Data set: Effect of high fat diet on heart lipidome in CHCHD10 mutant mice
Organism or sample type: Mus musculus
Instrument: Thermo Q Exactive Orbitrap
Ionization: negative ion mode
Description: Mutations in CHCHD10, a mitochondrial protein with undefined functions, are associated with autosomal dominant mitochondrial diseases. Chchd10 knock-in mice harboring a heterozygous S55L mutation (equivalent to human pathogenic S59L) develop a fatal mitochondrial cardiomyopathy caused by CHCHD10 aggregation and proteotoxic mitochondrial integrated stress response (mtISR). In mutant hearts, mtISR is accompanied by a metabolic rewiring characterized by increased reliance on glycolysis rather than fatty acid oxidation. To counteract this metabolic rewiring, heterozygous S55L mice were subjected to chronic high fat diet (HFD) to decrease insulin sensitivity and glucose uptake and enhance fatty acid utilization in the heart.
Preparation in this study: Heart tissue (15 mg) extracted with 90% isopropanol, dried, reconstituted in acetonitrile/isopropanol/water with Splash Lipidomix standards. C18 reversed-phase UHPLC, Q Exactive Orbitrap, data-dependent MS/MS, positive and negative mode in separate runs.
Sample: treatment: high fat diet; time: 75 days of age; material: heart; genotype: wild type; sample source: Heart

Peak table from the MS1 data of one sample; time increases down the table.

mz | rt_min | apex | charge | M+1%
1277.8459 | 20.42 | 5.9e4 | 1 | 104
926.5081 | 20.42 | 5.8e4 | - | -
887.5537 | 20.44 | 5.4e5 | - | -
740.5612 | 20.44 | 2.2e5 | 1 | 57
932.5342 | 20.44 | 2.1e5 | - | -
803.6595 | 20.44 | 1.6e5 | - | -
1217.7780 | 20.44 | 1.6e5 | - | -
908.5325 | 20.44 | 1.2e5 | 1 | 48
1554.1255 | 20.44 | 7.3e4 | - | -
1239.7808 | 20.46 | 3.1e5 | 1 | 66
862.5353 | 20.46 | 2.1e5 | - | -
842.6289 | 20.46 | 9.4e4 | - | -
689.0062 | 20.46 | 7.0e4 | - | -
863.5540 | 20.48 | 4.3e5 | 1 | 52
1368.1188 | 20.48 | 3.9e5 | 1 | 87
914.5512 | 20.48 | 3.1e5 | 1 | 47
1344.1184 | 20.48 | 2.8e5 | 1 | 115
1000.5241 | 20.48 | 7.3e4 | - | -
868.6446 | 20.50 | 5.5e5 | 1 | 60
934.6561 | 20.50 | 1.1e5 | 1 | 51
955.5413 | 20.50 | 1.0e5 | - | -
1006.5389 | 20.50 | 9.7e4 | 1 | 60
774.5800 | 20.50 | 8.8e4 | - | -
809.6024 | 20.50 | 8.6e4 | - | -
930.5260 | 20.50 | 7.3e4 | - | -
820.6287 | 20.50 | 6.8e4 | - | -
710.5347 | 20.50 | 6.2e4 | - | -
862.6981 | 20.50 | 5.5e4 | - | -
890.7276 | 20.52 | 1.5e5 | 1 | 61
876.7169 | 20.52 | 1.5e5 | 1 | 71
654.5702 | 20.52 | 1.1e5 | - | -
982.5393 | 20.52 | 7.7e4 | - | -
858.7199 | 20.52 | 6.7e4 | 1 | 65
903.5273 | 20.52 | 5.9e4 | - | -
926.6125 | 20.52 | 5.8e4 | - | -
820.5864 | 20.54 | 5.9e5 | 1 | 53
724.5196 | 20.54 | 3.3e5 | 1 | 45
751.6208 | 20.54 | 1.5e5 | 1 | 51
1303.7342 | 20.54 | 8.9e4 | 1 | 59
904.7451 | 20.54 | 8.1e4 | 1 | 54
928.5234 | 20.54 | 8.0e4 | - | -
931.5401 | 20.54 | 7.7e4 | - | -
736.5665 | 20.54 | 6.8e4 | - | -
904.5238 | 20.54 | 6.1e4 | - | -
705.4640 | 20.54 | 5.5e4 | - | -
1016.7268 | 20.56 | 2.8e5 | 1 | 72
709.4588 | 20.56 | 1.7e5 | 1 | 42
689.4017 | 20.56 | 1.3e5 | 1 | 43
595.5432 | 20.56 | 1.1e5 | - | -
1347.1344 | 20.56 | 8.3e4 | - | -
826.5622 | 20.56 | 7.8e4 | 1 | 69
699.4307 | 20.56 | 7.6e4 | - | -
859.5264 | 20.56 | 6.8e4 | - | -
1263.7783 | 20.56 | 6.7e4 | 1 | 84
725.3798 | 20.56 | 5.9e4 | - | -
894.6223 | 20.56 | 5.7e4 | - | -
916.5656 | 20.58 | 1.7e5 | 1 | 63
712.5666 | 20.58 | 1.1e5 | - | -
790.5764 | 20.58 | 1.1e5 | 1 | 42
984.5522 | 20.58 | 6.0e4 | 1 | 69
1008.5541 | 20.58 | 5.5e4 | - | -
848.5778 | 20.60 | 6.9e5 | - | -
873.5824 | 20.60 | 2.5e5 | 1 | 32
889.5698 | 20.60 | 2.0e5 | 1 | 42
870.6541 | 20.60 | 1.5e5 | 1 | 65
940.5628 | 20.60 | 1.4e5 | 1 | 53
758.5713 | 20.61 | 3.3e5 | 1 | 55
762.6045 | 20.61 | 1.5e5 | 1 | 39
843.5888 | 20.61 | 1.3e5 | 1 | 33
797.5902 | 20.63 | 2.7e5 | - | -
679.5639 | 20.63 | 2.3e5 | 1 | 40
590.5502 | 20.63 | 2.1e5 | 1 | 46
980.6814 | 20.63 | 9.5e4 | - | -
652.5476 | 20.63 | 7.2e4 | - | -
788.6185 | 20.63 | 5.7e4 | - | -
928.6272 | 20.65 | 4.5e5 | 1 | 60
822.6034 | 20.65 | 3.5e5 | 1 | 58
662.5738 | 20.65 | 2.6e5 | 1 | 47
1007.7007 | 20.65 | 1.3e5 | 1 | 68
944.7041 | 20.65 | 1.1e5 | - | -
1058.6982 | 20.65 | 9.7e4 | 1 | 68
996.6167 | 20.65 | 9.3e4 | 1 | 56
945.6154 | 20.65 | 8.9e4 | - | -
1022.7346 | 20.65 | 7.2e4 | 1 | 83
800.6180 | 20.65 | 6.7e4 | - | -
407.2819 | 20.65 | 5.2e4 | - | -
877.6293 | 20.67 | 3.5e5 | 1 | 50
844.6452 | 20.67 | 2.5e5 | 1 | 48
770.5331 | 20.67 | 1.8e5 | - | -
936.6699 | 20.67 | 1.3e5 | 1 | 62
777.6372 | 20.67 | 8.4e4 | - | -
1400.8661 | 20.67 | 6.8e4 | - | -
809.5918 | 20.67 | 5.9e4 | - | -
705.5798 | 20.69 | 1.7e5 | 1 | 49
692.3408 | 20.69 | 1.0e5 | 1 | 38
813.5393 | 20.69 | 1.0e5 | 1 | 53
1010.6406 | 20.69 | 8.3e4 | 1 | 62
1337.8656 | 20.69 | 5.8e4 | 1 | 111
872.6835 | 20.71 | 4.1e5 | 1 | 62
796.5479 | 20.71 | 3.7e5 | 1 | 52
841.5720 | 20.71 | 2.7e5 | 1 | 56
688.5890 | 20.71 | 2.6e5 | 1 | 64
850.6090 | 20.71 | 1.6e5 | - | -
889.6716 | 20.71 | 1.4e5 | 1 | 41
908.5330 | 20.71 | 1.0e5 | - | -
1595.2163 | 20.71 | 9.4e4 | 1 | 59
965.6610 | 20.71 | 7.0e4 | - | -
876.5519 | 20.71 | 6.8e4 | - | -
824.5972 | 20.71 | 5.8e4 | - | -
1530.1246 | 20.71 | 5.5e4 | 1 | 78
1591.2523 | 20.73 | 7.0e5 | 1 | 95
942.6515 | 20.73 | 3.9e5 | 1 | 46
993.6505 | 20.73 | 3.2e5 | 1 | 67
851.6138 | 20.73 | 2.6e5 | 1 | 38
1558.1563 | 20.73 | 2.5e5 | 1 | 109
1541.2387 | 20.73 | 2.2e5 | - | -
902.6100 | 20.73 | 2.0e5 | 1 | 49
987.6352 | 20.73 | 1.6e5 | 1 | 67
909.6453 | 20.73 | 1.5e5 | - | -
1508.1438 | 20.73 | 1.3e5 | 1 | 116
695.5476 | 20.73 | 1.2e5 | 1 | 49
862.5390 | 20.73 | 1.2e5 | - | -
214.4216 | 20.73 | 1.1e5 | - | -
998.7544 | 20.73 | 1.1e5 | 1 | 73
1371.1351 | 20.73 | 1.0e5 | 1 | 52
1002.5973 | 20.73 | 1.0e5 | 1 | 59
1543.2452 | 20.73 | 9.7e4 | - | -
930.6332 | 20.73 | 8.8e4 | - | -
771.5361 | 20.73 | 8.6e4 | - | -
850.5621 | 20.73 | 8.0e4 | - | -
650.9500 | 20.73 | 7.7e4 | - | -
706.5528 | 20.73 | 7.5e4 | - | -
787.5230 | 20.73 | 7.4e4 | - | -
790.5968 | 20.73 | 7.0e4 | 1 | 70
971.6548 | 20.73 | 6.9e4 | 1 | 66
1581.1444 | 20.73 | 6.6e4 | - | -
965.5094 | 20.73 | 6.5e4 | - | -
1061.6391 | 20.73 | 6.5e4 | - | -
214.6724 | 20.73 | 6.1e4 | - | -
678.5609 | 20.73 | 6.0e4 | - | -
1171.7567 | 20.73 | 5.6e4 | - | -
1451.8615 | 20.73 | 5.2e4 | - | -
910.6547 | 20.75 | 2.4e5 | 1 | 57
870.6225 | 20.75 | 2.4e5 | 1 | 76
1201.7662 | 20.75 | 1.7e5 | 1 | 60
941.6357 | 20.75 | 1.4e5 | - | -
819.6623 | 20.75 | 8.5e4 | 1 | 50
1145.7402 | 20.75 | 8.3e4 | 1 | 91
750.5806 | 20.75 | 7.7e4 | 1 | 64
1580.2321 | 20.75 | 6.1e4 | - | -
1447.9660 | 20.75 | 6.0e4 | - | -
1018.7452 | 20.75 | 5.9e4 | 1 | 62
983.6205 | 20.75 | 5.3e4 | - | -
863.6891 | 20.77 | 3.3e5 | 1 | 52
712.5656 | 20.77 | 1.1e5 | 1 | 50
846.6679 | 20.79 | 5.9e5 | 1 | 29
1565.2361 | 20.79 | 3.4e5 | 1 | 100
1515.2223 | 20.79 | 1.3e5 | 1 | 116
1000.7188 | 20.79 | 5.4e4 | - | -
915.6247 | 20.83 | 2.5e5 | - | -
814.6410 | 20.83 | 1.4e5 | 1 | 52
945.6402 | 20.83 | 7.0e4 | 1 | 83
1394.0472 | 20.83 | 6.3e4 | - | -
1166.9905 | 20.83 | 5.7e4 | - | -
832.2758 | 20.83 | 5.4e4 | 2 | 118
883.6288 | 20.85 | 2.4e5 | 1 | 47
961.6196 | 20.85 | 1.9e5 | 1 | 77
207.9177 | 20.85 | 1.6e5 | - | -
972.7410 | 20.85 | 1.3e5 | 1 | 74
883.6928 | 20.85 | 1.3e5 | 1 | 53
988.2123 | 20.85 | 7.6e4 | - | -
208.1685 | 20.85 | 7.1e4 | - | -
1001.2193 | 20.85 | 5.9e4 | 2 | 91
967.6354 | 20.87 | 5.5e5 | 1 | 50
889.6188 | 20.87 | 2.6e5 | 1 | 49
704.5607 | 20.87 | 2.5e5 | 1 | 25
912.6710 | 20.87 | 1.7e5 | 1 | 65
976.5860 | 20.87 | 1.3e5 | 1 | 70
983.6090 | 20.87 | 8.8e4 | - | -
979.5922 | 20.87 | 7.3e4 | 1 | 72
916.6374 | 20.89 | 6.3e5 | 1 | 43
1568.2551 | 20.89 | 1.9e5 | 1 | 55
894.6223 | 20.89 | 1.9e5 | 1 | 45
984.6254 | 20.89 | 1.8e5 | 1 | 48
798.5638 | 20.89 | 1.1e5 | 1 | 39
1381.5431 | 20.89 | 7.9e4 | 2 | 96
1480.9584 | 20.89 | 7.0e4 | 1 | 80
1395.0526 | 20.89 | 6.6e4 | - | -
1518.2391 | 20.89 | 5.6e4 | - | -
1541.2383 | 20.91 | 2.4e5 | 1 | 94
816.5919 | 20.91 | 1.4e5 | - | -
792.5927 | 20.91 | 1.3e5 | - | -
1018.5947 | 20.91 | 7.5e4 | 1 | 83
875.6033 | 20.91 | 6.8e4 | - | -
1029.6043 | 20.91 | 6.4e4 | - | -
870.6646 | 20.91 | 6.0e4 | 1 | 61
886.6550 | 20.93 | 4.5e5 | 1 | 58
849.5873 | 20.93 | 1.4e5 | - | -
1137.7360 | 20.93 | 1.2e5 | 1 | 69
1035.6247 | 20.93 | 1.1e5 | 1 | 62
906.6102 | 20.93 | 7.8e4 | 1 | 45
957.6049 | 20.93 | 6.7e4 | 1 | 62
822.5659 | 20.94 | 6.3e5 | 1 | 48
612.5581 | 20.94 | 5.6e5 | 1 | 43
1163.7517 | 20.94 | 5.3e5 | 1 | 66
933.6297 | 20.94 | 1.1e5 | 1 | 52
817.5713 | 20.94 | 1.1e5 | 1 | 67
812.5379 | 20.94 | 8.5e4 | - | -
843.5891 | 20.94 | 6.2e4 | - | -
709.5609 | 20.94 | 6.1e4 | - | -
1068.7661 | 20.94 | 6.1e4 | 1 | 61
603.5342 | 20.94 | 5.5e4 | - | -
680.5453 | 20.94 | 5.4e4 | - | -
1052.6137 | 20.94 | 5.4e4 | 1 | 59
629.5484 | 20.96 | 4.6e5 | 1 | 46
839.5552 | 20.96 | 2.7e5 | 1 | 47
1241.7987 | 20.96 | 2.3e5 | 1 | 72
890.5514 | 20.96 | 1.4e5 | 1 | 40
865.5714 | 20.96 | 1.1e5 | - | -
1479.9573 | 20.96 | 8.8e4 | - | -
1279.7367 | 20.96 | 5.2e4 | 1 | 66
830.6067 | 20.98 | 3.1e5 | - | -
916.5685 | 20.98 | 5.8e4 | 1 | 42
1211.7497 | 21.00 | 3.2e5 | 1 | 72
1463.9607 | 21.00 | 1.9e5 | 1 | 91
769.6242 | 21.00 | 1.7e5 | 1 | 50
1031.7329 | 21.00 | 6.9e4 | - | -
848.6182 | 21.04 | 1.6e5 | 1 | 46
946.6917 | 21.04 | 9.9e4 | 1 | 66
798.6034 | 21.06 | 4.6e5 | 1 | 46
872.5801 | 21.06 | 4.0e5 | 1 | 54
840.5758 | 21.06 | 3.3e5 | 1 | 75
692.5456 | 21.06 | 1.9e5 | 1 | 45
857.5667 | 21.06 | 1.9e5 | 1 | 48
889.5698 | 21.06 | 1.8e5 | 1 | 53
725.6059 | 21.06 | 1.3e5 | 1 | 41
824.5766 | 21.06 | 1.3e5 | 1 | 43
708.6160 | 21.06 | 1.2e5 | 1 | 64
940.5676 | 21.06 | 1.1e5 | 1 | 53
907.6953 | 21.06 | 1.1e5 | 1 | 58
867.5911 | 21.06 | 1.0e5 | 1 | 40
737.5955 | 21.06 | 9.6e4 | - | -
578.5506 | 21.06 | 8.4e4 | 1 | 46
862.5538 | 21.06 | 7.7e4 | - | -
738.5369 | 21.06 | 6.8e4 | 1 | 42
866.5901 | 21.06 | 6.7e4 | - | -
1024.7393 | 21.06 | 6.0e4 | 1 | 84
726.5819 | 21.08 | 1.3e5 | 1 | 54
908.5632 | 21.08 | 1.2e5 | 1 | 45
763.6107 | 21.08 | 1.0e5 | 1 | 51
835.5830 | 21.08 | 8.7e4 | 1 | 46
673.5745 | 21.10 | 4.4e5 | 1 | 44
656.5846 | 21.10 | 4.3e5 | 1 | 43
1004.7272 | 21.10 | 2.7e5 | 1 | 56
743.6093 | 21.10 | 1.4e5 | 1 | 65
676.5895 | 21.10 | 1.4e5 | 1 | 47
814.5598 | 21.10 | 1.2e5 | 1 | 64
1036.7531 | 21.10 | 8.5e4 | 1 | 66
235.9261 | 21.10 | 6.7e4 | - | -
1032.7363 | 21.10 | 6.2e4 | - | -
1021.7171 | 21.10 | 5.9e4 | - | -
694.5821 | 21.10 | 5.7e4 | - | -
646.5556 | 21.12 | 1.3e5 | 1 | 56
831.5527 | 21.12 | 8.8e4 | 1 | 51
920.6768 | 21.12 | 8.1e4 | 1 | 52
822.6032 | 21.14 | 5.1e5 | 1 | 48
723.5365 | 21.14 | 2.8e5 | 1 | 52
876.6820 | 21.14 | 1.9e5 | - | -
928.6809 | 21.14 | 1.0e5 | 1 | 28
896.6776 | 21.14 | 9.4e4 | 1 | 46
854.6741 | 21.16 | 6.1e5 | 1 | 55
640.5450 | 21.16 | 2.8e5 | - | -
871.6629 | 21.16 | 2.0e5 | 1 | 56
1180.7951 | 21.16 | 1.7e5 | 1 | 59
1221.7719 | 21.16 | 1.1e5 | 1 | 80
742.5774 | 21.16 | 9.0e4 | 1 | 48
844.6475 | 21.18 | 1.5e5 | - | -
792.5934 | 21.18 | 1.4e5 | 1 | 54
718.5633 | 21.18 | 7.6e4 | 1 | 57
871.6943 | 21.20 | 4.2e5 | 1 | 49
824.6170 | 21.20 | 1.3e5 | 1 | 37
922.6589 | 21.20 | 7.6e4 | 1 | 67
939.6821 | 21.20 | 7.4e4 | 1 | 58
612.5581 | 21.22 | 2.2e5 | 1 | 44
901.6632 | 21.22 | 1.7e5 | 1 | 40
850.6640 | 21.22 | 1.6e5 | 1 | 50
789.6267 | 21.22 | 7.1e4 | 1 | 55
894.6964 | 21.22 | 5.9e4 | - | -
877.7054 | 21.24 | 5.9e5 | 1 | 51
693.5798 | 21.24 | 1.1e5 | - | -
945.6925 | 21.24 | 7.9e4 | - | -
918.6528 | 21.24 | 5.3e4 | - | -
856.6245 | 21.26 | 5.4e5 | 1 | 55
818.6298 | 21.26 | 4.1e5 | 1 | 48
896.6430 | 21.26 | 2.3e5 | 1 | 79
924.6141 | 21.26 | 5.3e4 | 1 | 67
947.6454 | 21.28 | 1.2e5 | 1 | 50
1066.6287 | 21.28 | 7.8e4 | 1 | 56
930.6545 | 21.30 | 4.6e5 | 1 | 51
981.6526 | 21.30 | 4.2e5 | 1 | 57
1049.6405 | 21.30 | 1.2e5 | 1 | 64
975.6357 | 21.30 | 9.5e4 | 1 | 52
920.6268 | 21.30 | 9.3e4 | 1 | 69
971.6229 | 21.30 | 7.6e4 | 1 | 74
997.6262 | 21.30 | 7.2e4 | - | -
1015.6300 | 21.30 | 6.1e4 | 1 | 54
835.6495 | 21.32 | 6.8e5 | 1 | 51
785.6496 | 21.32 | 3.3e5 | 1 | 43
903.6361 | 21.32 | 2.2e5 | 1 | 43
998.6420 | 21.32 | 2.0e5 | 1 | 48
922.6942 | 21.32 | 1.7e5 | 1 | 57
929.6378 | 21.32 | 1.3e5 | - | -
610.5420 | 21.32 | 1.2e5 | 1 | 50
1055.7346 | 21.32 | 1.1e5 | 1 | 68
986.7565 | 21.32 | 8.2e4 | 1 | 63
632.8872 | 21.34 | 1.3e5 | - | -
717.6014 | 21.34 | 8.8e4 | 1 | 57
869.6055 | 21.34 | 7.4e4 | - | -
603.8931 | 21.34 | 6.9e4 | - | -
811.6272 | 21.34 | 5.4e4 | - | -
726.6284 | 21.34 | 5.3e4 | 1 | 66
627.5326 | 21.36 | 2.0e5 | - | -
769.3535 | 21.36 | 1.0e5 | 1 | 33
898.5979 | 21.36 | 7.6e4 | 1 | 62
706.5287 | 21.36 | 5.7e4 | - | -
716.5977 | 21.36 | 5.3e4 | - | -
874.5963 | 21.38 | 4.3e5 | 1 | 49
891.5869 | 21.38 | 1.9e5 | 1 | 51
893.6682 | 21.38 | 1.5e5 | 1 | 58
942.5836 | 21.38 | 1.3e5 | 1 | 58
768.5920 | 21.38 | 6.7e4 | - | -
1020.7647 | 21.38 | 6.0e4 | 1 | 59
810.6216 | 21.38 | 5.7e4 | - | -
820.6463 | 21.40 | 7.0e5 | 1 | 45
896.6791 | 21.40 | 1.1e5 | 1 | 62
636.8801 | 21.40 | 8.9e4 | - | -
888.6332 | 21.40 | 7.1e4 | - | -
962.6894 | 21.40 | 6.7e4 | 1 | 53
600.8972 | 21.40 | 6.6e4 | - | -
713.6065 | 21.40 | 6.6e4 | - | -
754.3582 | 21.40 | 6.5e4 | 1 | 53
780.3742 | 21.44 | 1.1e5 | 1 | 51
1057.7482 | 21.44 | 6.3e4 | 1 | 60
410.1623 | 21.44 | 5.3e4 | - | -
1139.7528 | 21.48 | 1.7e5 | 1 | 74
876.6116 | 21.50 | 1.3e5 | 1 | 67
917.5987 | 21.50 | 5.6e4 | - | -
1018.7427 | 21.52 | 3.9e5 | 1 | 55
1192.7867 | 21.52 | 2.4e5 | - | -
1031.7334 | 21.52 | 1.0e5 | 1 | 62
1173.7735 | 21.52 | 1.0e5 | 1 | 75
893.6028 | 21.52 | 9.9e4 | 1 | 53
898.6911 | 21.52 | 9.5e4 | 1 | 65
596.5635 | 21.52 | 8.4e4 | - | -
727.4621 | 21.52 | 7.9e4 | 1 | 60
1035.7325 | 21.52 | 7.1e4 | - | -
1086.7278 | 21.52 | 6.3e4 | - | -
867.5876 | 21.52 | 5.2e4 | - | -
592.5662 | 21.54 | 7.1e5 | 1 | 43
833.6251 | 21.54 | 3.3e5 | - | -
752.5512 | 21.54 | 3.1e5 | 1 | 54
717.4327 | 21.54 | 2.4e5 | 1 | 47
1466.9750 | 21.54 | 2.0e5 | 1 | 37
737.4908 | 21.54 | 1.8e5 | 1 | 38
779.6519 | 21.54 | 1.6e5 | 1 | 51
1165.7679 | 21.54 | 1.6e5 | 1 | 76
753.4095 | 21.54 | 1.4e5 | 1 | 41
904.7451 | 21.54 | 1.1e5 | 1 | 66
1222.1200 | 21.54 | 1.0e5 | 1 | 83
918.7599 | 21.54 | 1.0e5 | 1 | 81
886.7519 | 21.54 | 6.0e4 | 1 | 74
786.6029 | 21.54 | 5.8e4 | - | -
757.4058 | 21.54 | 5.5e4 | - | -
644.5969 | 21.56 | 1.1e5 | 1 | 41
836.6169 | 21.56 | 9.7e4 | 1 | 58
670.5998 | 21.56 | 8.2e4 | 1 | 51
932.7748 | 21.56 | 7.2e4 | 1 | 84
872.6767 | 21.56 | 6.9e4 | 1 | 74
1351.1691 | 21.56 | 5.3e4 | - | -
1000.7362 | 21.58 | 1.1e5 | 1 | 68
1026.7534 | 21.58 | 1.0e5 | 1 | 101
1193.7899 | 21.58 | 9.7e4 | - | -
830.5929 | 21.58 | 9.6e4 | - | -
1033.7480 | 21.60 | 2.2e5 | 1 | 69
1217.7983 | 21.60 | 1.9e5 | 1 | 84
798.5643 | 21.60 | 1.8e5 | 1 | 47
815.5539 | 21.60 | 1.4e5 | 1 | 43
759.5995 | 21.60 | 1.3e5 | - | -
743.4477 | 21.60 | 7.3e4 | 1 | 75
687.5902 | 21.60 | 7.3e4 | - | -
879.6452 | 21.60 | 6.4e4 | 1 | 48
393.1722 | 21.60 | 6.2e4 | - | -
888.6709 | 21.62 | 4.2e5 | 1 | 50
885.7075 | 21.62 | 3.3e5 | 1 | 62
824.5803 | 21.62 | 2.7e5 | 1 | 40
618.5813 | 21.62 | 2.0e5 | 1 | 50
841.5707 | 21.62 | 1.7e5 | 1 | 40
622.5788 | 21.62 | 9.1e4 | 1 | 46
830.6731 | 21.62 | 7.1e4 | - | -
819.5878 | 21.62 | 6.4e4 | - | -
